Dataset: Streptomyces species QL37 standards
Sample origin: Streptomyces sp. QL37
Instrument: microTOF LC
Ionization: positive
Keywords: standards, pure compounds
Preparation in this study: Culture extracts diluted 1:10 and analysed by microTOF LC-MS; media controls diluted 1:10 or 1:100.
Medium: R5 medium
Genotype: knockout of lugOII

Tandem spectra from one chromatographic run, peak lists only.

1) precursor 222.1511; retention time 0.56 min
- +++ (> 30 %): 194.070, 176.058, 158.049
- ++ (10–30 %): 148.080, 140.039, 107.048, 139.073, 97.989, 192.055
- + (≤ 10 %): 133.058, 174.031, 212.084, 102.087, 159.047, 195.076, 129.008, 124.065, 160.050, 180.053, 146.012, 162.041, 177.066, 115.996, 196.069, 110.997, 113.996, 182.075, 198.062, 143.028, 98.975, 130.068

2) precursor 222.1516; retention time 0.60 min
- +++ (> 30 %): 176.060, 194.070, 158.048
- ++ (10–30 %): 139.075, 140.038, 148.079, 212.082, 116.001, 97.988, 195.072, 102.086
- + (≤ 10 %): 124.066, 177.062, 152.017, 118.053, 160.044, 126.053, 138.063, 125.074, 143.161, 192.052, 156.028, 131.987, 136.142, 182.069, 142.072, 198.077, 130.072, 133.054, 179.094, 122.068, 149.089, 159.043, 178.990, 174.046, 196.061

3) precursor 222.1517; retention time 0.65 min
- +++ (> 30 %): 176.060, 194.071, 158.049, 148.085, 140.036
- ++ (10–30 %): 139.075, 195.072, 97.988
- + (≤ 10 %): 124.071, 152.023, 116.000, 212.076, 102.085, 177.065, 174.029, 118.047, 192.050, 96.978, 110.995, 159.046, 165.039, 127.048, 103.022, 164.023, 196.070, 92.058, 97.034, 208.066, 106.033, 185.009, 134.020, 217.116, 133.014, 146.072, 105.032, 178.032

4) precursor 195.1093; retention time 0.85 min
- +++ (> 30 %): 98.057, 138.066
- ++ (10–30 %): 195.113, 134.062, 160.009, 154.071, 178.024, 149.108
- + (≤ 10 %): 135.047, 137.068, 108.054, 107.048, 121.054, 124.112, 141.113, 91.047, 94.036, 128.048, 105.073, 177.042, 136.044, 140.034, 109.046, 152.059, 153.064, 139.077, 149.048, 169.137

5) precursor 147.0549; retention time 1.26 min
- +++ (> 30 %): 147.055, 130.032, 120.042
- ++ (10–30 %): 104.045, 92.044, 129.042
- + (≤ 10 %): 131.033, 93.053, 102.031, 119.053, 91.042

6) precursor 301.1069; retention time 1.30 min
- +++ (> 30 %): 113.033, 91.056, 197.126
- ++ (10–30 %): 111.045, 105.070, 198.130, 97.025, 121.065, 136.075, 168.097, 98.054, 130.060, 119.049, 283.109, 166.070, 124.109, 129.057, 137.069, 164.071, 99.037, 211.088, 189.079, 239.080, 107.049, 169.129
- + (≤ 10 %): 169.071, 185.080, 210.044, 147.048, 284.091, 155.070, 156.085, 165.072, 214.019, 261.123, 125.111

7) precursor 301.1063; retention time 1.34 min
- +++ (> 30 %): 113.033
- ++ (10–30 %): 130.062, 97.024, 111.042, 211.086, 136.075, 121.061, 285.125
- + (≤ 10 %): 195.096, 283.118, 164.072, 91.050, 96.004, 129.056, 99.041, 190.003, 235.087, 167.061, 103.060, 115.038, 207.999, 147.042, 265.094, 121.001, 185.064, 205.079, 208.995, 247.082, 189.086, 257.109, 131.062, 105.068, 170.035, 181.069, 114.035, 197.058

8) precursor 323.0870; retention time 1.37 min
- +++ (> 30 %): 147.055
- ++ (10–30 %): 121.065, 91.050, 164.089, 136.074
- + (≤ 10 %): 155.050, 252.029, 153.097, 150.068, 208.001, 303.125, 321.056, 236.060, 231.034, 185.127, 210.047, 107.042, 172.080, 249.041, 145.074, 185.044, 130.033, 240.105, 218.049, 190.104, 192.019, 275.106, 320.170, 151.075, 241.083, 165.002, 234.018, 186.139, 209.020

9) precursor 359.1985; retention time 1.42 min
- +++ (> 30 %): 227.140, 121.064
- ++ (10–30 %): 180.105
- + (≤ 10 %): 181.130, 122.065, 136.074, 228.143, 199.144, 138.092, 91.050, 114.060, 225.116, 209.128, 153.137, 139.095, 93.069, 194.107, 103.050

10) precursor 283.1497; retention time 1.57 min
- +++ (> 30 %): 283.151, 207.095, 225.160
- ++ (10–30 %): 141.107, 208.097, 206.081, 267.107, 281.138, 242.184, 113.107, 249.100, 221.107, 209.105, 112.075, 226.164, 197.166, 116.100, 141.049, 121.066, 203.088, 193.073, 237.116
- + (≤ 10 %): 155.001, 185.071, 200.041, 222.103, 232.062, 150.063, 229.071, 211.098, 236.085, 254.108, 111.046, 146.066, 205.074, 191.037

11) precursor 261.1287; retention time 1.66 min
- +++ (> 30 %): 120.081, 170.071, 114.053
- ++ (10–30 %): 243.067, 91.053, 187.091, 130.061, 119.084, 201.098, 117.074, 118.056, 109.096
- + (≤ 10 %): 103.055, 133.079, 142.068, 139.117, 131.058, 158.056, 121.082, 105.067, 218.083, 244.070, 137.095, 171.076, 135.132, 196.087, 145.056, 189.053, 147.061, 246.920, 141.056, 188.015, 227.129, 259.128, 95.105, 129.067

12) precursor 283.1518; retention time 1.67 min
- +++ (> 30 %): 249.103, 283.152, 225.161, 221.108, 267.114
- ++ (10–30 %): 250.107, 242.185, 197.165, 237.098, 141.100, 206.085, 182.083, 113.105, 222.107
- + (≤ 10 %): 170.099, 223.117, 226.150, 126.090, 112.075, 152.143, 268.109, 243.186, 93.068, 219.090, 111.079, 209.102, 195.091, 100.071, 129.099, 181.065, 199.090, 238.100, 192.032, 240.103, 121.063, 220.078

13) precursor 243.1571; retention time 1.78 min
- +++ (> 30 %): 187.087, 154.073, 120.078
- ++ (10–30 %): 103.052, 217.129, 153.063
- + (≤ 10 %): 125.073, 223.086, 172.110, 107.082, 91.049, 126.079, 98.056, 195.098, 109.104, 227.076, 95.087, 152.058, 181.076, 148.073, 105.066, 169.129, 228.098, 210.062, 137.078, 182.080, 117.063, 206.057, 197.123, 93.067, 143.084, 116.098, 224.088, 129.046, 170.102, 130.054

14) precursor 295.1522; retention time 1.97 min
- +++ (> 30 %): 295.154
- ++ (10–30 %): 187.084, 276.113, 233.092, 93.068, 119.071, 151.075, 158.068, 203.071, 121.064, 105.069
- + (≤ 10 %): 120.042, 277.075, 215.073, 130.057, 134.045, 154.068, 267.115, 107.077, 109.103, 236.128, 137.016, 231.135, 185.073, 237.091, 131.085, 136.071, 232.087, 135.089, 146.039, 91.049, 205.090, 279.082, 234.099, 113.037, 201.073

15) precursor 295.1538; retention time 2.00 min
- +++ (> 30 %): 295.153
- ++ (10–30 %): 105.069
- + (≤ 10 %): 122.095, 130.121, 145.102, 103.056, 164.103, 151.098, 137.080, 148.079, 106.070, 159.110, 207.065, 91.052, 121.057, 119.082, 168.074, 161.114, 111.069, 131.058, 264.136, 267.133, 123.089, 149.106, 176.012, 185.074, 246.067, 179.093, 261.188, 183.086, 216.100, 128.002, 250.118, 113.074, 177.116, 188.087

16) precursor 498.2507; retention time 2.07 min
- +++ (> 30 %): 100.073, 131.083, 147.081, 159.086, 145.070, 105.068, 121.063, 265.107, 119.083, 175.076, 133.070, 209.101, 247.136, 135.077, 207.112, 171.085, 480.234, 117.069, 157.090, 129.069, 275.138, 249.129, 195.112, 229.121, 211.105, 155.087, 261.130, 498.248, 199.105, 93.067, 183.112, 235.116, 462.223, 317.153, 143.085, 231.111

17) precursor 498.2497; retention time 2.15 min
- +++ (> 30 %): 145.069, 323.093, 480.236, 305.092, 195.086, 131.083, 105.068, 479.164, 143.082, 159.082, 229.098, 259.132, 100.076, 133.073, 265.125, 261.138, 279.134, 211.091, 257.110, 169.100, 217.093, 225.105, 197.101, 249.125, 289.126, 251.132, 273.128, 462.227, 263.136, 119.082, 121.068, 207.118, 135.074, 129.068, 230.127, 93.067

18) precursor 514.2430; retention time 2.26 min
- +++ (> 30 %): 514.239, 297.158, 496.230, 331.140, 494.213, 497.141, 105.067, 473.137, 143.086, 295.112, 107.083, 480.228, 478.222, 498.133, 230.116, 460.214, 223.110, 135.071, 181.095, 307.134, 119.084, 275.135, 199.086, 133.071, 220.124, 239.100, 339.159, 219.113, 130.065, 227.087, 367.160, 498.237, 305.134, 512.218, 273.133, 289.125

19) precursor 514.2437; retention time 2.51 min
- +++ (> 30 %): 261.080, 131.082, 478.224, 105.069, 211.107, 496.236, 219.118, 480.232, 233.124, 498.245, 249.120, 232.133, 128.064, 287.143, 322.171, 145.072, 289.121, 341.161, 169.098, 195.109, 243.109, 277.119, 273.123
- ++ (10–30 %): 227.109, 468.242, 235.120, 313.143, 255.118, 147.084, 460.211, 350.174, 253.118, 424.196, 512.228, 143.084, 263.123

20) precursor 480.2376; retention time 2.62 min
- +++ (> 30 %): 420.218, 402.210, 480.234
- ++ (10–30 %): 131.082, 195.113, 193.099, 421.218, 438.234, 159.104, 403.207, 143.087, 252.191, 279.164, 243.113, 211.105, 271.123, 223.120, 221.117, 374.206, 209.121, 183.117, 239.106, 145.092, 245.131, 180.112, 331.187, 332.203, 112.071, 311.182, 273.138, 477.296, 264.118, 366.190, 157.097, 204.092, 251.121

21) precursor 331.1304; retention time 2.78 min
- +++ (> 30 %): 271.109, 210.095, 227.121, 253.102
- ++ (10–30 %): 225.101, 269.132, 272.118, 197.070, 228.123, 254.094, 212.099, 270.122
- + (≤ 10 %): 226.110, 285.117, 224.103, 215.078, 255.090, 196.096, 316.100, 107.081, 148.083, 185.106, 211.094, 105.073, 195.092, 243.122, 209.092, 287.143, 146.065, 159.070, 187.062, 239.108, 252.105, 273.124, 213.106, 234.144

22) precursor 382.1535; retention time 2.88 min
- +++ (> 30 %): 250.113, 182.050, 323.091
- ++ (10–30 %): 194.051, 337.098, 382.151, 336.087, 270.056, 362.100, 131.089, 308.077, 291.092
- + (≤ 10 %): 338.100, 351.085, 277.075, 185.075, 251.111, 361.097, 195.053, 285.077, 183.043, 188.111, 199.130, 241.159, 268.131, 129.067, 243.066, 333.096, 217.057, 126.983, 111.042, 272.095, 360.082, 247.139, 234.127, 271.116

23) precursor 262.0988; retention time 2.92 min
- +++ (> 30 %): 262.100, 243.070
- ++ (10–30 %): 145.040
- + (≤ 10 %): 244.081, 105.068, 219.095, 118.066, 192.032, 193.076, 181.100, 205.093, 93.066, 245.073, 119.084, 120.072, 116.033, 215.091, 143.070, 187.977, 91.053

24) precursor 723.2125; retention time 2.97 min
- +++ (> 30 %): 261.078, 338.118
- ++ (10–30 %): 262.083, 337.108, 243.068, 339.121
- + (≤ 10 %): 320.105, 295.102, 319.098, 482.253, 296.101, 279.068, 464.247, 244.073, 263.099, 463.134, 321.113

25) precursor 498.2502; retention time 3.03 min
- +++ (> 30 %): 498.254
- ++ (10–30 %): 145.098, 480.238, 138.057, 354.284, 213.119, 253.180, 129.066, 119.080, 131.086, 157.089, 219.106, 93.063, 266.148, 244.131, 284.156, 444.232, 140.075, 199.104, 282.157, 218.120, 121.062, 207.118, 278.159, 186.098, 223.114, 427.793, 190.087, 183.117, 243.124, 251.127, 280.155, 436.803, 345.197, 313.152, 496.235

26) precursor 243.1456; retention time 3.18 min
- +++ (> 30 %): 113.058, 214.113
- ++ (10–30 %): 95.082, 213.104, 243.149, 215.120
- + (≤ 10 %): 114.059, 105.064, 132.098, 131.066, 130.066, 201.110, 144.082, 173.097, 93.062, 136.063, 168.086, 171.068, 109.067, 231.068

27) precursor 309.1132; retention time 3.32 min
- +++ (> 30 %): 309.114, 265.085, 264.083
- + (≤ 10 %): 266.097, 247.092, 255.077, 225.105, 291.109, 307.118, 91.055, 235.075, 147.002, 191.102

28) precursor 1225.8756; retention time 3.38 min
- +++ (> 30 %): 355.263, 373.274
- ++ (10–30 %): 356.266, 374.277
- + (≤ 10 %): 261.079, 337.109, 338.114, 319.091, 262.079, 337.253, 391.290, 781.568, 319.230, 257.132, 243.068, 305.089, 163.112, 389.748, 201.167, 227.152, 291.112, 357.279, 425.177, 480.234, 213.149, 400.223, 245.147, 336.099

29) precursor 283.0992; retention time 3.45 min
- +++ (> 30 %): 225.056
- ++ (10–30 %): 197.063, 226.059, 169.064
- + (≤ 10 %): 199.074, 223.077, 141.067, 198.063, 222.070

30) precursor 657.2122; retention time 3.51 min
- +++ (> 30 %): 338.117, 319.096, 320.105
- ++ (10–30 %): 339.123, 291.102
- + (≤ 10 %): 296.103, 305.082, 292.104, 321.106, 277.088, 655.399, 340.118, 261.077, 295.103, 323.098, 276.072, 278.100

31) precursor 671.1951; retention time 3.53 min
- +++ (> 30 %): 337.109, 319.094, 295.097, 309.112, 291.105, 338.114
- ++ (10–30 %): 279.069, 320.103, 253.083, 267.104, 296.104, 261.084, 294.084, 310.115, 277.088, 298.208, 280.072
- + (≤ 10 %): 339.124, 276.087, 240.114, 268.114, 292.106, 305.081, 225.120, 281.077, 519.141, 368.176, 169.117, 314.130, 445.228, 262.121, 275.112, 299.124, 263.091, 304.080, 306.082

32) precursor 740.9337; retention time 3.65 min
- +++ (> 30 %): 257.126, 326.210, 425.277, 227.141, 298.214
- ++ (10–30 %): 524.347, 426.279, 258.130, 327.212
- + (≤ 10 %): 418.209, 587.293, 299.217, 525.349, 623.416, 157.135, 383.264, 228.142, 284.200, 588.300, 482.333, 602.327, 584.321, 427.280, 475.234, 624.416, 637.428, 331.179, 688.347, 419.217, 366.220, 531.288, 553.369, 114.088, 259.133

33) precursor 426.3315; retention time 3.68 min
- +++ (> 30 %): 280.144, 270.281, 281.150
- ++ (10–30 %): 213.065, 185.073, 271.282, 167.065
- + (≤ 10 %): 224.081, 282.156, 263.084, 131.089, 135.106, 214.071, 195.053, 186.081, 241.152, 263.186, 105.063, 157.104, 199.150, 249.113, 308.135, 285.239, 353.197, 244.082, 337.113, 227.123, 367.248, 423.309, 283.146, 292.050, 307.237, 229.096, 243.069, 129.071, 305.097

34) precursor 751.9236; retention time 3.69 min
- +++ (> 30 %): 326.209, 257.125, 227.140, 425.275, 298.212, 426.278
- ++ (10–30 %): 524.342, 258.132, 382.274, 327.213, 396.288, 637.427, 587.293, 525.343, 495.354, 299.219, 383.264, 185.128, 496.347, 228.140
- + (≤ 10 %): 242.149, 259.138, 268.226, 370.208, 588.303, 337.110, 509.377, 261.079, 338.118, 359.228, 567.389, 475.226, 157.129, 254.206, 501.300, 284.200

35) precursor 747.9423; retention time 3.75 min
- +++ (> 30 %): 257.126, 326.210, 425.277, 298.214
- ++ (10–30 %): 227.140, 524.346, 426.278, 258.129, 327.212
- + (≤ 10 %): 587.292, 637.428, 418.208, 525.348, 157.133, 299.215, 284.198, 383.267, 228.144, 496.347, 638.434, 588.296, 602.330, 584.322, 185.130, 114.090, 531.291, 708.465, 240.101

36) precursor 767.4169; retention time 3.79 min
- +++ (> 30 %): 767.413, 396.288
- ++ (10–30 %): 509.369, 242.152, 227.139, 241.156
- + (≤ 10 %): 397.290, 501.309, 268.227, 373.251, 101.067, 370.212, 736.417, 326.207, 240.238, 214.155, 425.277, 243.144, 696.387, 298.215, 637.430, 735.916, 114.087, 225.121, 261.066, 327.226, 765.427, 199.150, 510.379, 260.159, 757.900, 624.863, 483.286, 484.287, 353.186, 352.190

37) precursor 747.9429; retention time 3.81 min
- +++ (> 30 %): 257.126, 340.225, 326.209
- ++ (10–30 %): 439.293, 425.275, 298.214, 312.233, 227.138, 241.158, 258.125, 426.283
- + (≤ 10 %): 341.228, 587.293, 637.430, 440.297, 538.361, 313.228, 327.210, 496.347, 418.210, 524.351, 199.142, 567.403, 745.913, 525.346, 284.195, 383.273, 584.318, 242.159, 397.285, 475.240, 299.214, 746.424, 272.166, 114.088, 688.343

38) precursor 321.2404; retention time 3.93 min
- +++ (> 30 %): 279.080, 205.077, 261.067, 233.071
- ++ (10–30 %): 280.080, 293.083, 206.076, 307.071
- + (≤ 10 %): 225.069, 262.072, 234.074, 289.058, 181.082, 229.060, 294.086, 303.094, 247.078, 275.073, 308.065, 211.054, 180.046

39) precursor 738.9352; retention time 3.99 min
- +++ (> 30 %): 227.139, 326.209, 379.245, 425.281, 426.277, 298.213, 340.226, 439.297, 381.258, 257.132, 312.228, 383.270, 462.262
- ++ (10–30 %): 668.396, 524.348, 241.146, 736.890, 360.238, 327.214, 199.138, 341.229, 380.244, 243.147, 284.191, 586.295, 496.340, 538.335, 622.338, 453.147, 462.780, 261.080, 355.265, 228.144, 242.152, 480.289, 525.348

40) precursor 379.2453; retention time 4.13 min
- +++ (> 30 %): 379.244
- ++ (10–30 %): 205.194
- + (≤ 10 %): 123.114, 251.050, 277.192, 219.172, 121.090, 189.076, 285.258, 261.080, 247.184, 376.286, 206.191, 377.271, 165.038, 267.220
